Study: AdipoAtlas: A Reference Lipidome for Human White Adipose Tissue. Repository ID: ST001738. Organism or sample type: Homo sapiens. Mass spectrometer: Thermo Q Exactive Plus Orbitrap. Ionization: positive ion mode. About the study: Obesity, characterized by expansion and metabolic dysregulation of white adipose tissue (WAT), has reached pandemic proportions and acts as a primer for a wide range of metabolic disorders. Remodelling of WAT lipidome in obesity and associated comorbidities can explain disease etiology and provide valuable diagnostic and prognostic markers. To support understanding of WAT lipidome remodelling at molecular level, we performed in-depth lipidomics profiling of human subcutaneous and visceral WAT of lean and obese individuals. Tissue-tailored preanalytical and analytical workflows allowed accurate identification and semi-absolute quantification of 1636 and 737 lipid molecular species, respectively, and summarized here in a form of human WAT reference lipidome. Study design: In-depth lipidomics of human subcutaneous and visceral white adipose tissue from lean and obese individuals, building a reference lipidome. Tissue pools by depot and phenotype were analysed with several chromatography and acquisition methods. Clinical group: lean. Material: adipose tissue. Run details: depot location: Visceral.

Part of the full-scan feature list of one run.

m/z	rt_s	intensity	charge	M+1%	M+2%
104.107	402	8.5e6	-	-	-
158.027	403	9.0e6	-	-	-
216.085	403	6.4e6	-	-	-
280.263	404	8.1e6	1	18	2
144.982	409	9.4e6	-	-	-
100.076	409	6.5e6	-	-	-
158.027	411	9.3e6	-	-	-
420.332	417	1.9e7	1	24	3
144.982	419	9.2e6	-	-	-
158.027	419	8.9e6	-	-	-
158.027	421	9.4e6	-	-	-
216.085	421	6.3e6	-	-	-
144.982	430	9.3e6	-	-	-
158.027	430	8.8e6	-	-	-
158.027	436	9.7e6	-	-	-
216.085	436	6.4e6	-	-	-
100.076	442	6.1e6	-	-	-
144.982	445	9.0e6	-	-	-
144.982	446	9.2e6	-	-	-
158.027	448	9.7e6	-	-	-
100.076	453	5.9e6	-	-	-
214.090	454	1.5e8	-	-	-
158.027	454	9.5e6	-	-	-
158.027	460	1.0e7	-	-	-
216.085	460	6.5e6	-	-	-
158.027	465	8.4e6	-	-	-
100.076	466	6.4e6	-	-	-
158.027	469	9.6e6	-	-	-
158.027	471	9.6e6	-	-	-
158.027	474	1.0e7	-	-	-
158.027	477	9.1e6	-	-	-
256.263	479	1.4e7	1	16	1
144.982	480	9.3e6	-	-	-
158.027	481	9.0e6	-	-	-
144.982	482	9.9e6	-	-	-
158.027	486	9.8e6	-	-	-
100.076	488	6.2e6	-	-	-
394.293	491	5.9e6	1	21	-
144.982	494	9.8e6	-	-	-
282.279	495	2.2e7	1	20	-
158.027	500	9.8e6	-	-	-
144.982	500	9.4e6	-	-	-
158.027	509	9.5e6	-	-	-
144.982	515	1.0e7	-	-	-
158.027	515	9.6e6	-	-	-
524.371	516	1.7e7	1	27	5
100.076	516	5.9e6	-	-	-
100.076	522	6.6e6	-	-	-
158.027	526	9.2e6	-	-	-
379.282	530	1.6e7	-	-	-
100.076	531	6.1e6	-	-	-
158.027	532	1.1e7	-	-	-
144.982	533	1.0e7	-	-	-
158.027	540	1.1e7	-	-	-
518.457	544	8.8e6	1	37	-
216.085	548	7.1e6	-	-	-
144.982	549	1.0e7	-	-	-
144.982	554	1.0e7	-	-	-
100.076	558	5.9e6	-	-	-
382.368	561	1.9e8	1	25	3
404.350	561	3.7e7	1	24	-
216.085	562	7.4e6	1	12	-
158.027	563	1.1e7	1	8	-
144.982	564	9.4e6	-	-	-
165.091	565	9.7e6	1	11	-
429.373	565	9.0e6	1	33	-
100.076	566	6.3e6	-	-	-
158.027	574	1.1e7	-	-	-
144.982	574	1.0e7	-	-	-
216.085	584	7.5e6	-	-	-
409.331	589	1.1e7	1	27	4
158.027	590	1.1e7	-	-	-
216.085	591	7.3e6	-	-	-
100.076	594	6.9e6	-	-	-
158.027	595	1.0e7	-	-	-
214.090	603	1.8e8	-	-	-
158.027	603	1.3e7	1	6	5
216.085	603	7.9e6	-	-	-
565.404	608	1.2e7	-	-	-
444.404	609	8.5e7	1	29	4
466.386	609	5.7e7	1	28	4
100.076	612	6.6e6	-	-	-
433.331	612	1.2e7	1	31	4
284.295	614	1.2e7	1	19	-
144.982	615	9.8e6	-	-	-
310.310	616	3.9e7	1	22	-
216.085	617	7.1e6	-	-	-
149.023	618	1.1e7	1	9	-
391.284	619	3.4e7	1	25	3
149.023	620	1.0e7	-	-	-
413.266	621	9.0e6	1	26	4
158.027	622	1.2e7	-	-	-
144.982	623	1.0e7	-	-	-
549.409	624	6.5e6	1	45	8
216.085	625	7.5e6	-	-	-
144.982	626	9.0e6	-	-	-
371.315	634	6.6e6	1	23	-
144.982	635	1.0e7	-	-	-
336.326	640	2.7e7	1	23	3
100.076	640	6.5e6	-	-	-
144.982	644	1.0e7	-	-	-
216.085	647	7.8e6	-	-	-
381.297	647	7.7e6	1	22	-
144.982	655	1.0e7	-	-	-
100.076	657	6.5e6	-	-	-
158.027	662	1.2e7	-	-	-
144.982	665	1.0e7	-	-	-
158.027	669	1.2e7	-	-	-
144.982	673	1.0e7	-	-	-
100.076	676	6.8e6	-	-	-
144.982	678	1.0e7	-	-	-
158.027	682	1.2e7	-	-	-
144.982	691	1.0e7	-	-	-
158.027	693	1.1e7	-	-	-
144.982	695	1.0e7	-	-	-
216.085	697	7.8e6	-	-	-
158.027	702	1.2e7	1	6	5
216.085	702	8.2e6	1	13	-
283.205	707	2.2e7	2	42	-
565.404	709	4.0e7	1	44	10
428.410	711	6.5e7	1	28	3
450.391	711	3.7e7	1	27	4
216.085	712	7.5e6	-	-	-
216.085	717	8.0e6	-	-	-
144.982	718	1.0e7	-	-	-
100.076	719	6.8e6	-	-	-
144.982	722	1.1e7	-	-	-
158.027	727	1.2e7	-	-	-
216.085	727	7.5e6	-	-	-
100.076	733	6.9e6	-	-	-
100.076	735	6.7e6	-	-	-
338.352	735	6.5e6	1	9	-
675.676	736	9.6e7	1	48	11
360.323	736	5.5e7	1	22	2
383.399	736	1.0e7	1	23	-
338.341	737	1.1e9	1	23	3
321.315	737	7.0e6	-	-	-
158.027	740	1.2e7	-	-	-
144.982	740	8.9e6	-	-	-
423.346	744	1.0e7	1	27	-
312.326	745	6.6e6	-	-	-
100.076	746	6.5e6	-	-	-
312.326	746	6.4e6	1	21	-
144.982	747	1.0e7	-	-	-
583.408	748	1.3e7	1	36	7
565.404	748	6.9e6	1	43	10
216.085	749	7.9e6	-	-	-
158.027	750	1.2e7	-	-	-
216.085	753	8.1e6	-	-	-
216.085	756	7.9e6	-	-	-
144.982	757	1.0e7	-	-	-
158.027	764	1.4e7	1	6	-
216.085	764	9.4e6	1	11	-
158.027	771	1.3e7	-	-	-
647.512	774	1.9e7	1	38	8
144.982	775	9.9e6	-	-	-
158.027	781	1.3e7	-	-	-
216.085	781	8.4e6	-	-	-
100.076	787	6.6e6	1	9	-
144.982	791	9.8e6	-	-	-
144.982	792	9.8e6	-	-	-
158.027	795	1.3e7	-	-	-
666.491	798	1.9e7	1	41	8
644.509	799	8.7e6	1	40	-
429.373	802	7.5e7	1	32	5
144.982	802	9.8e6	-	-	-
469.365	804	2.5e7	1	31	5
100.076	807	6.4e6	-	-	-
144.982	808	1.0e7	-	-	-
158.027	810	1.2e7	-	-	-
158.027	814	1.4e7	-	-	-
216.085	814	9.1e6	-	-	-
158.027	817	1.3e7	-	-	-
216.085	822	8.5e6	-	-	-
144.982	823	9.7e6	-	-	-
144.982	826	1.0e7	-	-	-
144.982	831	1.0e7	-	-	-
158.027	832	1.3e7	1	6	-
144.982	833	1.0e7	-	-	-
216.085	837	8.2e6	-	-	-
144.982	840	1.0e7	-	-	-
216.085	844	8.1e6	-	-	-
144.982	848	9.9e6	-	-	-
366.373	849	1.9e7	1	26	3
419.352	849	1.2e7	1	27	4
401.341	849	6.2e6	1	32	-
487.376	850	1.4e7	1	34	5
158.027	852	1.2e7	-	-	-
216.085	854	8.5e6	-	-	-
144.982	863	1.0e7	-	-	-
504.438	863	3.3e7	1	32	5
482.457	863	2.6e7	1	33	5
340.357	863	2.2e7	1	23	2
464.446	863	1.5e7	1	33	5
158.027	865	1.4e7	1	6	-
216.085	865	9.2e6	-	-	-
144.982	866	9.9e6	-	-	-
100.076	868	6.7e6	1	10	-
158.027	873	1.3e7	1	7	-
216.085	873	8.4e6	-	-	-
158.027	875	1.2e7	-	-	-
675.543	877	1.4e7	1	41	9
216.085	889	8.0e6	-	-	-
701.559	893	1.5e7	1	42	-
158.027	895	1.3e7	-	-	-
216.085	895	8.9e6	-	-	-
144.982	897	9.5e6	-	-	-
506.454	899	3.2e7	1	32	-
484.472	901	5.2e7	1	32	5
100.076	901	7.1e6	-	-	-
158.027	901	1.2e7	-	-	-
158.027	903	1.4e7	-	-	-
469.365	906	6.3e6	1	31	5
385.346	911	9.9e7	1	30	4
429.373	911	2.2e7	1	32	-
416.365	911	8.7e6	1	30	-
730.537	914	7.3e6	1	45	-
158.027	915	1.3e7	-	-	-
144.982	917	9.6e6	-	-	-
158.027	920	1.4e7	-	-	-
806.569	927	1.1e7	1	51	15
689.559	928	1.1e7	1	42	10
158.027	931	1.3e7	-	-	-
100.076	933	6.1e6	-	-	-
144.982	934	9.0e6	-	-	-
158.027	936	1.4e7	-	-	-
533.418	938	5.9e6	1	34	7
780.553	940	1.3e7	1	48	-
144.982	940	8.9e6	-	-	-
158.027	947	1.4e7	1	6	-
782.569	950	1.4e7	1	49	-
165.091	950	9.8e6	-	-	-
445.367	950	8.1e6	1	32	-
430.380	952	8.0e7	-	-	-
559.433	954	6.0e6	1	36	7
431.388	955	8.9e7	1	25	4
429.373	955	3.8e7	-	-	-
756.553	955	1.3e7	1	43	12
554.478	955	1.2e7	1	39	7
165.091	955	1.8e7	1	12	-
144.982	958	9.1e6	-	-	-
144.982	960	8.8e6	-	-	-
570.547	963	1.0e7	1	40	8
158.027	964	1.4e7	-	-	-
216.085	964	9.6e6	-	-	-
744.553	965	1.1e7	1	46	11
100.076	965	7.1e6	-	-	-
158.027	966	1.3e7	-	-	-
369.351	967	1.3e7	1	26	5
184.073	967	1.6e7	-	-	-
158.027	969	1.4e7	-	-	-
216.085	969	8.9e6	-	-	-
144.982	970	6.6e6	-	-	-
184.073	971	2.5e7	1	4	-
703.574	972	5.3e8	1	43	10
725.556	972	7.3e7	1	43	9
806.568	972	6.5e7	1	51	13
1406.141	972	9.5e6	-	-	-
832.584	972	6.5e6	1	48	-
1407.144	975	9.4e6	-	-	-
144.982	975	7.4e6	-	-	-
764.558	975	7.3e6	1	44	-
158.027	976	1.4e7	-	-	-
216.085	976	9.2e6	-	-	-
100.076	980	6.6e6	-	-	-
738.646	981	3.6e7	1	45	10
706.537	983	4.3e7	1	41	10
184.073	983	1.2e7	-	-	-
754.535	983	7.4e6	1	40	-
158.027	987	1.4e7	1	7	-
216.085	987	9.1e6	1	11	-
100.076	989	6.4e6	-	-	-
732.553	990	1.7e8	1	43	11
729.590	990	8.7e6	-	-	-
158.027	991	1.4e7	-	-	-
782.569	993	4.1e8	1	48	13
100.076	993	7.1e6	-	-	-
808.584	995	1.1e8	1	50	14
804.550	995	1.8e7	1	47	9
158.027	996	1.4e7	-	-	-
216.085	998	1.0e7	-	-	-
100.076	1000	6.6e6	-	-	-
556.529	1002	1.5e7	1	38	8
834.599	1002	6.9e6	1	49	14
158.027	1003	1.3e7	-	-	-
758.569	1006	6.3e8	1	47	12
785.587	1006	7.4e7	1	26	5
184.073	1006	7.3e6	-	-	-
781.554	1008	9.4e6	-	-	-
184.073	1008	7.4e6	-	-	-
784.584	1009	1.5e8	-	-	-
705.590	1009	4.0e7	-	-	-
158.027	1010	1.4e7	-	-	-
706.593	1010	1.7e7	-	-	-
780.550	1012	1.9e7	-	-	-
100.076	1012	6.5e6	-	-	-
158.027	1013	1.3e7	-	-	-
100.076	1017	6.7e6	-	-	-
216.085	1019	9.4e6	-	-	-
144.982	1019	6.4e6	-	-	-
100.076	1023	6.9e6	-	-	-
717.589	1024	7.6e6	1	42	-
556.493	1025	1.3e7	1	38	6
753.612	1026	2.4e8	1	44	11
663.453	1026	7.1e7	1	46	11
752.606	1026	1.5e7	-	-	-
775.594	1026	1.4e7	1	46	12
680.479	1026	1.3e7	1	46	12
720.553	1026	1.1e7	1	47	11
521.456	1026	8.0e6	1	39	6
806.566	1026	6.3e6	1	53	-
216.085	1028	8.6e6	-	-	-
766.573	1029	9.8e7	1	46	12
792.589	1029	2.6e7	-	-	-
810.600	1029	1.9e7	1	58	16
746.569	1029	1.4e7	-	-	-
716.558	1029	1.3e7	1	49	10
747.572	1031	5.9e6	-	-	-
793.592	1032	1.2e7	1	28	5
158.027	1033	1.5e7	-	-	-
216.085	1033	9.4e6	-	-	-
788.555	1034	6.1e6	-	-	-
582.509	1038	1.1e7	-	-	-
144.982	1038	6.8e6	-	-	-
724.527	1044	1.4e7	1	46	-
750.542	1044	7.6e6	1	47	11
100.076	1044	7.0e6	-	-	-
216.085	1045	9.3e6	-	-	-
742.574	1047	8.3e7	1	46	11
768.589	1047	5.2e7	1	49	12
794.605	1047	3.3e7	1	51	14
608.524	1047	8.2e6	1	39	7
764.556	1047	8.2e6	1	46	-
790.571	1047	5.9e6	1	51	-
216.085	1050	9.7e6	-	-	-
538.519	1050	8.4e6	1	40	8
158.027	1052	1.5e7	-	-	-
772.584	1053	9.0e6	1	49	-
216.085	1056	9.9e6	-	-	-
144.982	1056	7.4e6	-	-	-
590.511	1057	6.6e6	1	37	7
216.085	1058	9.4e6	-	-	-
834.600	1060	1.9e7	1	51	-
744.590	1062	2.5e7	1	48	10
770.606	1062	1.4e7	1	59	14
550.519	1062	9.4e6	1	38	7
568.530	1062	9.0e6	-	-	-
782.566	1063	1.5e7	-	-	-
760.584	1068	7.8e8	1	46	12
734.569	1068	2.5e8	1	45	11
731.605	1068	5.2e7	1	44	11
783.569	1068	6.9e6	1	24	-
184.073	1069	1.3e7	1	8	-
216.085	1070	9.0e6	-	-	-
158.027	1072	1.4e7	-	-	-
216.085	1076	9.2e6	-	-	-
810.600	1078	2.1e8	1	51	13
836.615	1082	1.1e7	1	52	-
832.581	1082	8.8e6	1	53	10
813.619	1085	6.8e6	1	29	-
158.027	1087	1.5e7	-	-	-
216.085	1087	9.8e6	-	-	-
768.553	1088	6.9e6	1	46	12
786.600	1092	3.2e8	1	49	13
748.584	1092	6.6e6	1	48	-
808.582	1098	2.6e7	1	49	-
216.085	1102	1.0e7	-	-	-
589.480	1104	3.2e7	1	38	8
523.472	1104	1.8e7	1	33	6
558.509	1104	1.6e7	1	37	7
563.464	1104	9.2e6	1	36	8
549.487	1105	3.6e7	1	38	8
584.525	1106	6.6e7	1	38	7
144.982	1106	7.1e6	1	6	44
216.085	1108	9.9e6	-	-	-
158.027	1109	1.5e7	-	-	-
744.589	1110	5.2e7	1	45	10
812.615	1110	4.1e7	1	49	14
774.600	1110	1.0e7	-	-	-
216.085	1117	1.0e7	-	-	-
718.574	1117	2.5e7	1	42	-
794.605	1118	2.1e7	1	50	10
575.503	1120	1.8e7	1	38	-
610.540	1122	6.6e7	1	40	8
636.556	1122	4.2e7	1	41	8
601.519	1122	6.9e6	-	-	-
615.495	1123	3.3e7	1	41	9
746.605	1123	3.2e7	1	48	11
641.511	1123	2.2e7	1	41	11
752.558	1123	1.8e7	1	44	12
772.621	1123	1.1e7	1	52	13
100.076	1123	7.4e6	-	-	-
158.027	1125	1.6e7	-	-	-
216.085	1125	1.0e7	-	-	-
216.085	1127	1.0e7	-	-	-
720.590	1129	1.8e7	1	43	11
771.608	1130	8.6e6	-	-	-
770.605	1135	1.8e7	-	-	-
796.621	1135	1.2e7	1	49	-
838.631	1135	7.2e6	1	49	14
